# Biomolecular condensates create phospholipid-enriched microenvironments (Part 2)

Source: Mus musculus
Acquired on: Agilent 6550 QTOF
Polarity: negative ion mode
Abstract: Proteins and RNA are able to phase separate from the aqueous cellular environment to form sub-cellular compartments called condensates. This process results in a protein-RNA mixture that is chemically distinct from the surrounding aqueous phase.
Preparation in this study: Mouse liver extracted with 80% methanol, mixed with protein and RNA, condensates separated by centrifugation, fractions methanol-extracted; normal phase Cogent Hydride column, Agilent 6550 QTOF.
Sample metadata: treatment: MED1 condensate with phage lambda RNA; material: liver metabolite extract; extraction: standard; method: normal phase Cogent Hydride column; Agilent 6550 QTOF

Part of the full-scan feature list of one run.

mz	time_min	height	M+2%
488.028	9.88	1.7e4	-
264.074	9.88	1.6e4	-
203.067	9.89	4.1e4	-
316.044	9.89	3.9e4	-
636.122	9.93	3.1e4	-
102.056	9.94	4.0e4	-
252.915	9.94	3.4e4	-
621.134	9.96	3.8e4	-
294.091	9.98	4.5e4	-
289.276	9.98	4.2e4	-
329.039	9.98	4.1e4	-
435.068	9.98	3.9e4	-
271.057	9.98	3.2e4	-
123.044	9.98	3.2e4	-
313.065	9.98	3.1e4	-
176.935	9.98	2.9e4	-
104.035	9.99	3.7e4	-
620.150	10.03	4.7e4	-
604.176	10.04	3.1e4	-
638.109	10.06	3.3e4	-
328.055	10.06	2.6e4	-
603.188	10.09	4.2e4	-
202.120	10.09	3.7e4	-
272.089	10.09	3.2e4	-
288.121	10.14	4.7e4	-
634.127	10.14	3.8e4	-
314.995	10.16	4.1e4	-
184.028	10.16	3.5e4	-
203.068	10.16	2.8e4	-
190.036	10.18	2.4e4	-
234.922	10.18	2.2e4	-
171.500	10.19	3.8e4	-
252.915	10.19	2.6e4	-
186.975	10.19	2.4e4	-
154.948	10.19	2.1e4	-
292.892	10.21	3.5e4	-
176.942	10.22	4.4e4	-
418.965	10.22	3.2e4	-
329.038	10.24	2.9e4	-
433.012	10.26	4.6e4	-
639.094	10.28	3.5e4	-
579.027	10.36	3.5e4	-
203.104	10.42	3.5e4	-
335.047	10.61	3.1e4	-
340.001	10.62	2.6e4	-
145.540	10.64	3.1e4	-
238.892	10.67	3.3e4	-
622.125	10.87	3.8e4	-
915.217	10.89	2.9e4	-
145.541	11.02	3.6e4	-
159.114	11.04	3.9e4	-
238.892	11.13	4.0e4	-
289.036	11.20	3.9e4	-
130.944	11.40	4.2e4	-
262.069	11.43	4.5e4	-
141.067	11.45	3.3e4	-
145.540	11.45	3.0e4	-
431.017	11.56	4.0e4	-
335.047	11.58	3.3e4	-
158.993	11.66	3.7e4	-
299.912	11.68	2.6e4	-
292.943	11.70	3.3e4	-
175.073	11.71	4.3e4	-
141.017	11.71	4.1e4	-
192.962	11.73	4.5e4	-
224.948	11.75	2.7e4	-
276.875	11.75	2.4e4	-
244.955	11.76	3.4e4	-
404.847	11.81	2.8e4	-
263.910	11.81	2.0e4	-
522.783	11.81	1.9e4	-
466.807	11.81	1.8e4	-
380.848	11.83	4.2e4	-
366.884	11.83	1.8e4	-
260.915	11.85	4.3e4	-
442.810	11.85	3.3e4	-
102.975	11.85	3.2e4	-
562.799	11.85	3.0e4	-
246.947	11.85	1.9e4	-
724.740	11.85	1.8e4	-
564.795	11.86	4.6e4	63
424.855	11.86	3.4e4	-
323.877	11.86	2.0e4	-
158.938	11.86	1.8e4	-
321.881	11.88	4.1e4	-
241.907	11.88	2.9e4	-
426.851	11.88	2.3e4	-
440.814	11.88	2.1e4	-
622.766	11.88	1.9e4	-
378.852	11.90	3.5e4	-
298.879	11.90	2.8e4	-
563.798	11.90	1.8e4	-
346.878	11.90	1.7e4	-
283.264	11.90	1.7e4	-
624.762	11.91	1.9e4	-
422.860	11.93	1.9e4	-
644.768	11.93	1.6e4	-
376.856	11.95	3.0e4	-
642.772	11.95	2.0e4	-
518.792	11.95	1.5e4	-
640.776	11.96	1.5e4	-
275.125	11.98	2.2e4	-
481.830	11.98	1.9e4	-
482.826	11.99	4.5e4	57
480.831	12.04	3.7e4	-
154.063	12.06	4.3e4	-
285.914	12.06	2.5e4	-
283.918	12.06	2.4e4	-
344.882	12.09	3.1e4	-
282.919	12.11	3.9e4	-
913.211	12.11	3.2e4	-
342.886	12.18	4.4e4	-
162.984	12.18	2.4e4	-
144.975	12.31	4.3e4	-
142.980	12.34	3.0e4	-
415.063	12.44	3.9e4	-
222.953	12.47	2.5e4	-
130.945	12.56	3.2e4	-
200.951	12.77	4.7e4	-
352.053	13.37	3.9e4	-
289.419	13.60	4.0e4	-
289.545	13.65	2.9e4	-
203.104	13.78	2.8e4	-
123.043	13.80	2.6e4	-
370.063	14.08	2.5e4	-
289.605	14.10	2.6e4	-
289.492	14.24	3.3e4	-
123.044	14.26	3.2e4	-
194.906	14.34	3.7e4	-
340.001	14.39	4.5e4	-
123.044	14.96	2.8e4	-
115.921	15.12	2.4e4	-
289.482	15.22	3.5e4	-
840.277	15.30	3.3e4	-
242.080	15.30	3.2e4	-
273.590	15.32	3.6e4	-
595.019	15.80	3.2e4	-
123.044	16.26	3.1e4	-
292.892	16.41	2.6e4	-
288.951	16.61	3.2e4	-
289.651	16.97	2.5e4	-
289.526	16.99	3.3e4	-
607.132	17.14	4.4e4	-
595.019	17.36	2.6e4	-
347.002	17.77	3.1e4	-
288.951	18.02	2.6e4	-
123.013	18.18	2.5e4	-
588.854	18.25	2.7e4	-
198.955	18.89	2.6e4	-
174.956	18.94	2.6e4	-
212.971	19.01	2.6e4	-
142.021	19.02	2.4e4	-
357.029	19.12	2.8e4	-
194.906	19.14	2.7e4	-
173.958	19.16	2.6e4	-
123.013	19.21	3.0e4	-
76.970	19.26	3.6e4	-
145.540	19.44	2.9e4	-
173.958	19.45	2.6e4	-
173.958	19.74	2.5e4	-
194.906	19.95	2.6e4	-
289.555	20.07	2.7e4	-
491.045	20.43	3.4e4	-
589.854	20.50	2.4e4	-
692.829	20.66	2.5e4	-
174.955	20.66	2.4e4	-
340.001	20.88	2.5e4	-
145.540	20.93	2.7e4	-
174.956	20.96	2.5e4	-
168.964	21.26	2.3e4	-
156.003	21.29	2.4e4	-
260.956	21.51	2.3e4	-
194.906	21.56	2.7e4	-
168.965	21.69	2.3e4	-
145.540	21.95	2.0e4	-
289.951	22.18	2.0e4	-
289.951	22.35	2.0e4	-
479.872	22.73	1.7e4	-
294.890	22.78	2.7e4	-
554.360	22.78	1.2e4	-
353.910	22.80	2.2e4	-
492.369	22.81	1.5e4	-
502.373	22.81	1.2e4	-
285.961	22.83	2.0e4	-
479.370	22.83	1.8e4	-
465.873	22.83	1.5e4	-
404.905	22.83	1.0e4	-
470.866	22.83	1.0e4	-
648.823	22.85	3.7e4	-
665.835	22.85	3.5e4	-
303.929	22.85	3.3e4	-
318.889	22.85	2.2e4	-
564.856	22.85	2.0e4	-
409.937	22.85	2.0e4	-
570.845	22.85	1.7e4	-
656.837	22.85	1.3e4	-
657.837	22.85	1.3e4	-
583.849	22.85	1.1e4	-
493.369	22.85	1.0e4	-
590.853	22.86	4.7e4	-
